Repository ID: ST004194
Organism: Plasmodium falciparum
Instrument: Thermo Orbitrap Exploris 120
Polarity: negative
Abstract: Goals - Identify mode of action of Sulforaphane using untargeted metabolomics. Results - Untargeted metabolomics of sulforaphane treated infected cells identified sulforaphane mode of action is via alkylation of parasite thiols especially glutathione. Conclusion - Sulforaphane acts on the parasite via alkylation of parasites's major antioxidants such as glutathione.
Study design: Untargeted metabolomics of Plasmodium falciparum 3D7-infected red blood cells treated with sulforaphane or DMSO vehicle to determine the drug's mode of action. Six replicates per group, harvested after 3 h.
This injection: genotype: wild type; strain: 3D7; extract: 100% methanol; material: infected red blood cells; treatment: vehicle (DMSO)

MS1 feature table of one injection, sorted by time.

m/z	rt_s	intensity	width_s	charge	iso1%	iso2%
479.182	498	1.9e5	25	-	-	-
157.087	498	9.0e4	5	-	-	-
475.147	499	1.3e5	14	-	-	-
372.222	500	1.7e5	5	-	-	-
81.429	500	1.0e5	15	-	-	-
118.799	500	8.3e4	11	-	-	-
641.091	501	1.6e5	15	-	-	-
79.255	501	1.5e5	28	-	-	-
240.084	502	2.8e5	27	-	-	-
692.427	502	2.7e5	15	-	-	-
125.900	502	2.2e5	25	-	-	-
191.020	502	1.2e5	22	-	-	-
105.711	502	9.3e4	19	-	-	-
715.284	503	5.7e5	21	1	33	-
79.958	503	2.5e5	11	-	-	-
237.111	504	5.3e5	13	-	-	-
297.047	504	1.8e5	114	-	-	-
237.042	504	1.4e5	13	-	-	-
130.051	504	1.2e5	7	-	-	-
417.199	504	9.1e4	8	-	-	-
79.957	505	7.2e5	28	-	-	-
111.000	505	9.5e4	19	-	-	-
79.958	506	4.1e5	21	-	-	-
691.424	506	4.0e5	8	-	-	-
475.213	507	5.3e5	8	-	-	-
199.134	507	1.1e5	13	-	-	-
237.001	508	1.0e5	7	-	-	-
267.073	508	3.8e5	15	-	-	-
253.217	508	2.3e5	151	-	-	-
237.061	508	1.9e5	8	-	-	-
237.037	508	1.7e5	25	-	-	-
237.143	508	1.4e5	5	-	-	-
189.132	508	7.7e4	13	-	-	-
352.064	509	2.7e5	50	-	-	-
237.051	509	2.0e5	12	-	-	-
475.219	509	1.5e5	8	-	-	-
237.153	509	1.1e5	7	-	-	-
298.247	509	8.8e4	102	-	-	-
92.022	509	7.5e4	12	-	-	-
93.001	509	7.4e4	20	-	-	-
93.020	509	6.9e4	9	-	-	-
165.041	510	2.8e5	15	-	-	-
221.082	510	7.2e4	5	-	-	-
125.900	511	1.8e5	16	-	-	-
178.067	511	9.9e4	6	-	-	-
76.604	512	7.4e5	42	-	-	-
259.130	512	2.6e5	29	-	-	-
497.229	512	2.4e5	15	-	-	-
199.145	512	9.9e4	5	-	-	-
305.249	512	9.6e4	14	-	-	-
147.030	512	6.3e4	7	-	-	-
74.991	513	1.6e5	179	-	-	-
155.010	514	2.9e5	12	-	-	-
213.186	514	8.0e4	127	-	-	-
93.020	514	8.0e4	5	-	-	-
235.170	514	6.8e4	9	-	-	-
463.259	516	4.2e5	15	1	21	-
111.020	516	1.7e5	16	-	-	-
143.071	516	1.1e5	95	-	-	-
227.166	516	6.3e4	6	-	-	-
76.604	517	8.3e5	15	-	-	-
441.166	517	4.8e5	15	1	16	-
516.223	517	1.7e5	11	-	-	-
96.009	517	1.1e5	177	-	-	-
237.059	517	8.4e4	7	-	-	-
196.867	517	6.8e4	26	-	-	-
76.715	518	2.6e5	22	-	-	-
132.868	518	8.7e4	14	-	-	-
134.865	518	8.4e4	4	-	-	-
185.075	518	7.5e4	37	-	-	-
623.333	518	7.5e5	47	1	29	6
384.145	518	2.5e5	11	1	14	-
513.146	518	1.8e5	10	-	-	-
187.061	518	1.0e5	27	-	-	-
524.177	518	1.0e5	12	-	-	-
471.177	519	4.2e5	15	1	20	-
335.068	519	4.1e5	11	-	-	-
531.275	519	2.2e5	13	-	-	-
924.377	519	2.1e5	8	1	45	28
592.269	519	1.3e5	8	-	-	-
91.030	519	1.1e5	9	-	-	-
512.203	519	8.9e4	10	-	-	-
554.250	519	8.3e4	13	-	-	-
305.081	519	7.9e4	18	-	-	-
735.273	520	3.8e5	8	1	26	15
570.245	520	2.4e5	15	1	30	-
686.278	520	1.9e5	9	1	27	-
116.035	520	1.7e5	24	-	-	-
637.349	520	1.5e5	12	1	27	-
515.283	520	1.3e5	12	-	-	-
544.175	520	1.3e5	11	1	32	-
93.020	520	7.5e4	15	-	-	-
503.149	520	6.9e4	8	-	-	-
259.073	521	6.4e5	14	-	-	-
267.066	521	2.8e5	7	-	-	-
337.017	521	2.6e5	10	-	-	-
140.986	521	2.0e5	5	-	-	-
423.093	521	1.5e5	15	-	-	-
483.213	521	1.3e5	14	-	-	-
275.047	521	9.5e4	14	-	-	-
